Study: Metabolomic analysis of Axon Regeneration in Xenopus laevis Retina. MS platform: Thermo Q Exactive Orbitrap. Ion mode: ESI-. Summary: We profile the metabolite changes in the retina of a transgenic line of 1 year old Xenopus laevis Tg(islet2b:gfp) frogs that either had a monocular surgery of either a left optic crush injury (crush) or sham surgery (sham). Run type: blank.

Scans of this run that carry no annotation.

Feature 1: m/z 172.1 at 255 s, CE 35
117.0 -> 13, 131.1 -> 19, 145.0 -> 43, 156.1 -> 504, 157.1 -> 50, 172.1 -> 999

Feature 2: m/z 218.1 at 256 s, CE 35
156.1 -> 182, 172.1 -> 999, 173.1 -> 75

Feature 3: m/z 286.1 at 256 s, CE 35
69.0 -> 999, 113.0 -> 959

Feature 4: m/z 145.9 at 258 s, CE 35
58.0 -> 368, 87.9 -> 149, 101.0 -> 25, 102.0 -> 390, 102.0 -> 33, 102.9 -> 83, 102.9 -> 999, 102.9 -> 90, 103.9 -> 68, 117.9 -> 45, 118.9 -> 48, 119.0 -> 56, 123.9 -> 59, 145.9 -> 71

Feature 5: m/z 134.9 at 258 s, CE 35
89.0 -> 11, 134.9 -> 999

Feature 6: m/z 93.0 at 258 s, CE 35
52.0 -> 510, 52.6 -> 453, 62.1 -> 605, 70.6 -> 655, 81.0 -> 628, 87.7 -> 957, 87.7 -> 999, 92.9 -> 657, 93.0 -> 812

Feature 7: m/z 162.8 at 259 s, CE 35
117.1 -> 5, 119.0 -> 111, 162.8 -> 999, 162.9 -> 7

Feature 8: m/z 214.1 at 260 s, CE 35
62.0 -> 73, 87.7 -> 16, 87.7 -> 21, 91.9 -> 33, 110.4 -> 16, 122.9 -> 60, 155.9 -> 16, 156.1 -> 422, 157.1 -> 29, 177.9 -> 85, 178.9 -> 17, 186.9 -> 50, 193.0 -> 17, 214.1 -> 999

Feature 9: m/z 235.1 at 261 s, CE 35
62.0 -> 999, 103.9 -> 30, 134.9 -> 50, 136.9 -> 29

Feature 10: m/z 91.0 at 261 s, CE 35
51.0 -> 400, 51.0 -> 382, 55.0 -> 373, 56.7 -> 379, 57.2 -> 408, 59.9 -> 429, 65.4 -> 479, 86.0 -> 490, 87.6 -> 463, 87.7 -> 999, 87.7 -> 979

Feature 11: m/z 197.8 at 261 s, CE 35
160.8 -> 351, 162.8 -> 999, 163.8 -> 24, 197.8 -> 628

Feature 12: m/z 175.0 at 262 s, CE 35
119.0 -> 255, 147.0 -> 999, 147.0 -> 54, 148.0 -> 25, 174.8 -> 26, 175.0 -> 96

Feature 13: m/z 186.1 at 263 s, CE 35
58.0 -> 176, 59.0 -> 36, 62.0 -> 510, 125.1 -> 133, 139.9 -> 72, 140.9 -> 107, 142.9 -> 21, 156.1 -> 268, 157.1 -> 30, 157.9 -> 20, 157.9 -> 27, 159.0 -> 63, 185.8 -> 52, 186.1 -> 999

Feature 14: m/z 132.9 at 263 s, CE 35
132.9 -> 999

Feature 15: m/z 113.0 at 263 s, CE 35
69.0 -> 999, 113.0 -> 63

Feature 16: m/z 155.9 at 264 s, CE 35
58.0 -> 915, 155.9 -> 999, 156.1 -> 20

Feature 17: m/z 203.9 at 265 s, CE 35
59.0 -> 420, 73.0 -> 121, 87.9 -> 160, 102.9 -> 349, 103.9 -> 131, 116.0 -> 999, 117.0 -> 246, 118.9 -> 620, 132.0 -> 80, 155.9 -> 189, 160.0 -> 944, 161.0 -> 185, 166.8 -> 319, 203.8 -> 133

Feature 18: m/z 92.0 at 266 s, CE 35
53.1 -> 318, 55.0 -> 351, 57.8 -> 305, 59.0 -> 689, 64.7 -> 321, 69.3 -> 337, 75.2 -> 308, 80.5 -> 320, 87.7 -> 999, 87.7 -> 597

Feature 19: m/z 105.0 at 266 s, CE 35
59.0 -> 999

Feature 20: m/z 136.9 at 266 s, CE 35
91.0 -> 12, 93.0 -> 52, 136.9 -> 999, 137.0 -> 21

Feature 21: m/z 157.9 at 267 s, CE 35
58.0 -> 997, 60.0 -> 60, 69.0 -> 66, 87.0 -> 46, 103.0 -> 422, 113.0 -> 70, 115.0 -> 34, 131.0 -> 981, 157.9 -> 999

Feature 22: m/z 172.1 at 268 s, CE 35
131.1 -> 19, 145.0 -> 32, 156.1 -> 538, 157.1 -> 52, 172.1 -> 999

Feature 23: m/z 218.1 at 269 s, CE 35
156.1 -> 134, 160.8 -> 27, 172.1 -> 999, 173.1 -> 70

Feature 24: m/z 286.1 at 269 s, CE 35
69.0 -> 712, 113.0 -> 999

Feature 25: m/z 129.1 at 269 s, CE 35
62.0 -> 168, 83.0 -> 999, 83.0 -> 72, 84.0 -> 118, 84.9 -> 600, 85.0 -> 156, 86.1 -> 86, 87.7 -> 129, 87.7 -> 61, 88.0 -> 72, 112.0 -> 70, 128.9 -> 106, 129.0 -> 60, 129.1 -> 176

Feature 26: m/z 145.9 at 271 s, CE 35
58.0 -> 211, 87.9 -> 147, 101.0 -> 46, 102.0 -> 379, 102.0 -> 54, 102.9 -> 116, 102.9 -> 999, 102.9 -> 86, 103.9 -> 52, 117.9 -> 53, 118.9 -> 45, 119.0 -> 60, 123.9 -> 61, 145.9 -> 69

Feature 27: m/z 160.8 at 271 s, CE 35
104.0 -> 7, 105.0 -> 46, 131.0 -> 5, 132.0 -> 15, 133.0 -> 104, 157.9 -> 9, 160.8 -> 999

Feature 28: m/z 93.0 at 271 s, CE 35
52.8 -> 435, 55.0 -> 559, 55.1 -> 499, 62.1 -> 471, 87.7 -> 832, 87.8 -> 534, 93.0 -> 657, 93.0 -> 999

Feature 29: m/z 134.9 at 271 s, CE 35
89.0 -> 9, 134.9 -> 999

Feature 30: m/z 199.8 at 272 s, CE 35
156.1 -> 30, 162.8 -> 926, 163.8 -> 20, 164.8 -> 839, 165.8 -> 19, 199.8 -> 999, 200.1 -> 161

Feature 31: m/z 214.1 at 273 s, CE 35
87.7 -> 29, 87.7 -> 35, 87.7 -> 23, 91.9 -> 54, 122.9 -> 20, 153.1 -> 19, 156.1 -> 413, 157.1 -> 27, 172.1 -> 42, 177.9 -> 162, 178.9 -> 33, 184.0 -> 23, 196.2 -> 22, 214.1 -> 999

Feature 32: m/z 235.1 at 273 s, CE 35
62.0 -> 999, 87.9 -> 36, 103.9 -> 71, 134.9 -> 23, 146.9 -> 23, 200.1 -> 24

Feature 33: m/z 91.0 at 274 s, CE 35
52.2 -> 299, 61.9 -> 334, 62.0 -> 425, 65.4 -> 367, 69.6 -> 358, 70.7 -> 457, 71.2 -> 348, 87.7 -> 679, 87.7 -> 999

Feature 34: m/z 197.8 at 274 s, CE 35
160.8 -> 373, 162.8 -> 999, 163.8 -> 21, 197.8 -> 556

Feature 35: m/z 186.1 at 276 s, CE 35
58.0 -> 241, 59.0 -> 51, 62.0 -> 252, 87.7 -> 34, 87.7 -> 34, 125.1 -> 220, 139.9 -> 84, 140.9 -> 39, 156.1 -> 383, 157.1 -> 41, 157.9 -> 24, 159.0 -> 65, 185.8 -> 45, 186.1 -> 999

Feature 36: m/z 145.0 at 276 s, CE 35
59.0 -> 53, 81.0 -> 102, 81.0 -> 58, 83.0 -> 378, 98.0 -> 43, 100.9 -> 419, 101.1 -> 474, 102.0 -> 462, 102.0 -> 91, 102.9 -> 999, 115.9 -> 104, 117.9 -> 38, 118.9 -> 48, 145.0 -> 172

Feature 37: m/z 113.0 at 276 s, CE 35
69.0 -> 999, 113.0 -> 62

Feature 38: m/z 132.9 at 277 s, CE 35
87.0 -> 5, 132.9 -> 999, 133.0 -> 8

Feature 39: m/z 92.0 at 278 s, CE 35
52.0 -> 326, 55.0 -> 312, 57.7 -> 302, 59.0 -> 999, 61.2 -> 311, 61.6 -> 293, 62.0 -> 419, 62.0 -> 339, 62.1 -> 330, 62.3 -> 291, 66.3 -> 300, 70.6 -> 393, 74.2 -> 396, 87.7 -> 828

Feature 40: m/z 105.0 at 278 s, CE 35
59.0 -> 999

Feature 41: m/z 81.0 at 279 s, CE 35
51.7 -> 230, 55.4 -> 250, 57.5 -> 270, 62.1 -> 291, 80.9 -> 999, 81.0 -> 389

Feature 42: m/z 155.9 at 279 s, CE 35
58.0 -> 859, 155.9 -> 999, 156.1 -> 21

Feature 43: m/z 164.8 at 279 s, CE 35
63.0 -> 6, 91.0 -> 5, 136.9 -> 40, 164.8 -> 999

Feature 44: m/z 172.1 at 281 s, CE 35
131.1 -> 21, 145.0 -> 27, 156.1 -> 576, 157.1 -> 56, 172.1 -> 999

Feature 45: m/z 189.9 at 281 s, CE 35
62.0 -> 49, 87.9 -> 112, 102.0 -> 999, 102.9 -> 845, 102.9 -> 335, 103.9 -> 183, 117.9 -> 84, 118.9 -> 73, 123.9 -> 28, 143.9 -> 224, 145.9 -> 699, 146.9 -> 190, 161.9 -> 77

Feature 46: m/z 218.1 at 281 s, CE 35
156.1 -> 212, 160.8 -> 60, 172.1 -> 999, 173.1 -> 67

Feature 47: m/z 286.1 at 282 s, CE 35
69.0 -> 699, 113.0 -> 999, 159.8 -> 37, 161.8 -> 44

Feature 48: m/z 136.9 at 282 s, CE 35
91.0 -> 8, 93.0 -> 30, 136.9 -> 999, 137.0 -> 11

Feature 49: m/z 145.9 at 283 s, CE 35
58.0 -> 278, 87.9 -> 265, 102.0 -> 456, 102.0 -> 90, 102.9 -> 233, 102.9 -> 999, 102.9 -> 162, 103.9 -> 122, 105.9 -> 51, 118.9 -> 48, 119.0 -> 74, 119.9 -> 61, 123.9 -> 93, 145.9 -> 47

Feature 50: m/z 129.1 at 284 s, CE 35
62.0 -> 160, 83.0 -> 751, 84.0 -> 121, 84.9 -> 999, 85.0 -> 268, 86.1 -> 108, 87.7 -> 148, 87.7 -> 155, 88.0 -> 117, 91.9 -> 122, 118.1 -> 89, 129.0 -> 97, 129.0 -> 149, 129.1 -> 302

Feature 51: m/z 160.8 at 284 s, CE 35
105.0 -> 21, 133.0 -> 42, 157.9 -> 10, 160.8 -> 999

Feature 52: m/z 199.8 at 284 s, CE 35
162.8 -> 999, 163.8 -> 22, 164.8 -> 907, 199.8 -> 919, 200.1 -> 68

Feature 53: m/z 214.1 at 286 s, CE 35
91.9 -> 39, 98.8 -> 20, 100.8 -> 21, 118.3 -> 23, 130.4 -> 21, 131.2 -> 22, 134.0 -> 23, 155.9 -> 30, 156.1 -> 482, 157.1 -> 37, 177.9 -> 95, 192.0 -> 26, 214.1 -> 21, 214.1 -> 999

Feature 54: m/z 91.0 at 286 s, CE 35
50.3 -> 225, 51.9 -> 243, 54.7 -> 252, 55.0 -> 255, 74.0 -> 324, 82.9 -> 285, 83.0 -> 312, 87.7 -> 999

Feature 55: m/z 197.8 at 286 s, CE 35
160.8 -> 363, 162.8 -> 999, 197.8 -> 728

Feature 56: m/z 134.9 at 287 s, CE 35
89.0 -> 9, 134.9 -> 999

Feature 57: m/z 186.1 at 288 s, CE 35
58.0 -> 222, 59.0 -> 21, 62.0 -> 94, 87.7 -> 38, 87.7 -> 39, 94.0 -> 21, 97.1 -> 24, 125.1 -> 231, 139.9 -> 82, 156.1 -> 315, 157.1 -> 30, 159.0 -> 27, 185.8 -> 74, 186.1 -> 999

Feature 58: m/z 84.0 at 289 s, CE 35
52.1 -> 297, 55.0 -> 339, 58.7 -> 402, 69.0 -> 999

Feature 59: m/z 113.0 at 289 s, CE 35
69.0 -> 999, 113.0 -> 58

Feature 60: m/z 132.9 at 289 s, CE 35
87.0 -> 5, 132.9 -> 999, 133.0 -> 8
